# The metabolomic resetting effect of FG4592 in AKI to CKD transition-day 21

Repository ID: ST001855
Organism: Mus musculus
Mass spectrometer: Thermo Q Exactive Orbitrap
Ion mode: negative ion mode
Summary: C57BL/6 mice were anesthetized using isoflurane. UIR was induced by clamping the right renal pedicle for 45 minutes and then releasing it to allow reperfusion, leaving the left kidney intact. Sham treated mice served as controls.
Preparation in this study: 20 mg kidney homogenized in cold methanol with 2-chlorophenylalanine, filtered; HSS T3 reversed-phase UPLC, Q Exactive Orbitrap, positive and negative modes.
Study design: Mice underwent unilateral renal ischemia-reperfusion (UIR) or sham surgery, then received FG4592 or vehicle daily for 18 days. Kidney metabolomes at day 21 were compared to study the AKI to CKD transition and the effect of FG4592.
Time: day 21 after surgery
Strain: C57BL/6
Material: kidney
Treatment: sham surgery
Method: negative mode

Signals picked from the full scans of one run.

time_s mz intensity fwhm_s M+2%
780 183.075 4.4e4 34 -
780 111.020 2.8e4 20 -
781 303.197 8.3e4 5 -
781 324.255 7.8e4 6 -
781 518.084 4.6e4 14 -
781 487.091 4.5e4 14 -
781 157.900 4.5e4 47 -
781 467.126 4.4e4 17 -
783 546.285 1.8e5 11 -
783 526.353 6.2e4 68 -
783 305.249 5.2e4 22 -
783 199.804 5.0e4 6 -
783 85.173 3.0e4 18 -
785 458.238 4.2e5 6 -
785 134.896 1.8e5 9 -
785 255.197 6.5e4 9 -
785 280.237 4.7e4 27 -
786 607.199 2.2e5 9 -
786 570.285 9.9e4 19 -
786 834.568 4.3e4 12 -
786 109.039 4.2e4 62 -
788 160.934 3.7e5 40 -
788 159.938 9.9e4 34 -
788 134.890 8.9e4 8 -
788 324.201 8.7e4 8 -
788 115.058 5.1e4 34 -
788 110.035 4.9e4 82 -
789 267.197 4.4e5 6 -
789 136.039 1.2e5 526 -
789 379.202 8.7e4 16 -
789 293.213 8.1e4 17 -
789 291.197 7.6e4 8 -
789 139.002 6.1e4 17 -
789 237.062 5.2e4 8 -
789 101.025 2.6e4 12 -
791 464.316 3.1e5 46 -
791 333.208 1.0e5 20 -
791 515.125 7.8e4 12 -
792 379.210 2.6e5 19 -
792 396.225 2.1e5 16 -
792 379.260 1.5e5 13 -
792 433.237 1.3e5 11 -
792 94.809 8.7e4 17 -
792 504.311 8.1e4 12 -
792 423.243 7.6e4 46 -
792 275.151 7.0e4 9 -
792 212.999 5.8e4 68 -
792 112.003 5.3e4 125 -
794 459.203 3.6e5 6 -
794 437.276 2.4e5 19 -
794 286.185 1.6e5 11 -
794 491.342 1.5e5 16 -
794 157.086 9.2e4 56 -
794 359.225 9.1e4 16 -
794 91.842 4.4e4 29 -
795 558.314 2.9e5 9 -
795 379.215 2.9e5 16 -
795 95.024 1.0e5 119 -
795 118.040 7.8e4 22 -
795 169.833 5.6e4 9 -
795 83.023 4.9e4 35 -
795 143.070 4.8e4 11 -
795 85.173 4.5e4 9 -
797 434.238 1.7e5 12 -
797 153.055 5.5e4 8 -
799 422.080 3.5e5 11 -
799 104.034 1.7e5 247 -
799 425.334 1.4e5 41 -
799 572.301 1.4e5 11 -
799 112.022 1.3e5 264 -
799 148.040 3.4e4 9 -
800 269.213 3.8e5 8 -
800 243.197 3.5e5 8 -
800 210.077 2.4e5 9 -
800 269.034 8.6e4 45 -
800 868.574 8.4e4 11 -
800 769.552 5.3e4 19 -
802 134.887 1.3e5 12 -
802 501.057 9.4e4 20 -
802 525.095 8.7e4 23 -
802 150.000 8.0e4 37 -
802 152.885 6.7e4 12 -
803 465.128 3.9e5 72 -
803 126.018 3.7e5 37 -
803 313.239 3.3e5 8 -
803 441.103 2.0e5 14 -
803 455.028 1.3e5 21 -
803 500.073 1.3e5 14 -
803 331.268 1.2e5 6 -
803 135.019 1.2e5 62 -
803 253.093 1.1e5 68 -
803 216.853 9.3e4 22 -
803 858.680 9.3e4 46 -
803 556.318 7.5e4 12 -
803 160.061 6.9e4 17 -
805 114.933 3.7e5 39 -
805 287.166 3.5e5 6 -
805 369.241 2.9e5 12 -
805 165.074 1.9e5 117 -
805 506.326 1.6e5 11 -
805 432.198 1.5e5 11 -
805 438.299 1.3e5 22 -
805 239.077 1.2e5 87 -
805 393.017 1.0e5 17 -
805 329.092 8.6e4 6 -
805 624.353 7.1e4 15 -
806 112.998 4.4e5 23 -
806 455.192 4.3e5 9 -
806 667.534 4.3e5 12 -
806 118.925 2.5e5 34 -
806 139.928 2.5e5 48 -
806 575.053 2.0e5 14 46
806 445.191 2.0e5 9 -
806 134.899 2.0e5 12 -
806 126.904 1.8e5 11 -
806 109.932 1.8e5 23 -
806 145.922 1.8e5 14 -
806 117.918 1.7e5 11 -
806 200.029 1.7e5 105 -
806 153.029 1.5e5 45 -
806 180.841 1.5e5 17 -
806 274.094 1.4e5 20 -
806 739.396 1.3e5 12 -
806 211.061 9.6e4 21 -
806 529.121 9.2e4 6 -
806 200.949 7.9e4 14 -
806 111.007 7.5e4 31 -
806 94.979 7.0e4 28 -
806 252.956 5.9e4 15 -
808 132.922 4.0e5 17 -
808 138.889 2.7e5 17 -
808 113.925 2.5e5 15 -
808 92.672 2.3e5 8 -
808 202.965 2.2e5 15 -
808 791.544 2.2e5 42 -
808 93.008 1.8e5 105 -
808 82.953 1.7e5 11 -
808 857.678 1.6e5 68 -
808 110.006 1.6e5 49 -
808 100.924 1.4e5 29 -
808 85.998 1.2e5 20 -
808 101.932 1.2e5 14 -
808 540.077 1.1e5 26 -
808 666.538 1.1e5 9 -
808 138.959 9.9e4 26 -
808 465.319 8.7e4 54 -
808 124.014 7.8e4 23 -
808 171.019 6.8e4 42 -
808 109.005 5.2e4 14 -
809 347.011 3.3e5 42 -
809 784.551 2.5e5 46 -
809 609.215 1.5e5 4 -
809 178.843 1.4e5 18 -
809 311.223 1.3e5 15 -
809 353.213 1.2e5 12 -
809 870.626 7.0e4 45 -
809 656.395 6.7e4 25 -
809 249.150 5.5e4 17 -
811 466.296 4.6e5 6 -
811 315.254 4.3e5 6 -
811 525.115 2.5e5 37 -
811 524.094 2.1e5 32 -
811 394.263 1.4e5 28 -
811 233.155 1.3e5 12 -
811 616.363 1.0e5 9 -
811 832.607 7.3e4 32 -
811 153.055 7.0e4 17 -
811 212.999 5.5e4 12 -
811 834.568 4.6e4 21 -
812 542.105 3.7e5 26 -
812 466.124 2.4e5 42 -
812 857.520 2.1e5 46 -
812 586.328 1.2e5 23 -
814 281.213 1.9e5 12 -
814 327.218 1.4e5 32 -
814 509.101 1.4e5 45 -
814 805.579 1.3e5 45 -
814 866.466 1.3e5 7 -
814 582.379 1.2e5 40 -
814 465.057 9.9e4 21 -
814 155.045 9.7e4 35 -
814 85.173 7.2e4 37 -
814 541.074 6.7e4 20 -
814 154.946 6.0e4 15 -
814 750.530 5.3e4 14 -
814 493.358 5.3e4 9 -
814 629.173 5.1e4 9 -
814 867.542 4.6e4 12 -
815 121.028 4.3e5 154 -
815 559.307 2.7e5 8 -
815 356.281 2.3e5 6 -
815 508.342 1.3e5 15 -
815 165.066 8.0e4 25 -
815 171.138 7.3e4 6 -
815 796.516 4.5e4 12 -
817 309.208 1.9e5 12 -
817 486.148 1.2e5 31 -
817 653.163 1.0e5 35 -
817 515.125 9.0e4 19 -
817 519.177 7.8e4 38 -
